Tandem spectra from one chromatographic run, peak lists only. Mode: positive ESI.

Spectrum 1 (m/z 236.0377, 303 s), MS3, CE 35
56.6374	73
82.4268	81
148.1801	100
177.0254	86
178.2722	78

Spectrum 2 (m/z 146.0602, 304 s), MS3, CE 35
91.0543	5
118.0654	4
128.0495	68
146.0601	100

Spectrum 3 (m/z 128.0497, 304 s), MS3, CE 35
51.0234	3
75.0234	13
77.0387	45
91.0542	19
95.0492	26
101.0387	27
102.0350	3
105.0450	4
105.4723	2
119.0494	26
120.0453	4
128.0496	100

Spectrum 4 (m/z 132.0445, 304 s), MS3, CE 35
56.6525	7
77.0391	23
95.0491	8
104.0496	100
132.0440	59

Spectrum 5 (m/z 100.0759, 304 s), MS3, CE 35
55.0545	10
56.0496	54
79.3203	7
100.0759	100

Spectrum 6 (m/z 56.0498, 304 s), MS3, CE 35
50.5193	17
53.3311	12
53.6455	16
53.6733	15
53.8442	14
56.0496	100

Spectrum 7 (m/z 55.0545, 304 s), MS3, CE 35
50.0383	87
51.7428	84
51.9064	89
52.4161	100
53.4131	94

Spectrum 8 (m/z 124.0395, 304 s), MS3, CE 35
51.0370	4
53.0387	6
78.0341	28
80.0497	44
80.8923	4
91.1068	4
96.0441	8
108.3229	4
124.0394	100

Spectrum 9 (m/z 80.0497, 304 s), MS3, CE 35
51.5323	2
53.0387	17
63.8021	2
71.3160	2
76.9424	2
80.0496	100

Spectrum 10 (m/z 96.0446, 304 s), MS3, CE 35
68.0498	10
78.0341	13
96.0445	100

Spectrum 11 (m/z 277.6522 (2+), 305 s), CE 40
55.0545	31
72.0810	100
84.0810	37
91.0545	9
118.0653	17
129.1023	8
146.0602	20

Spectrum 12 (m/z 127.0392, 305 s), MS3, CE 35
53.0390	9
63.2491	3
81.1178	3
97.7900	4
109.0278	6
109.3520	3
127.0390	100

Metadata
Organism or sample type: Homo sapiens
MS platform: Thermo Fusion Tribrid Orbitrap
Study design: Untargeted metabolomics of human feces was used to find candidate activators of the aryl hydrocarbon receptor produced by gut microbiota. Feces came from people at risk for cardiovascular disease in a crossover feeding trial with defined diets.
Material: feces
Extract: 80% methanol with 0.1% formic acid
Run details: chromatography: Reversed phase; BEH C18 column (2.1 × 100 mm, 1.7 µm particle size; ); treatment: defined diet
Dataset: Global profiling for human feces
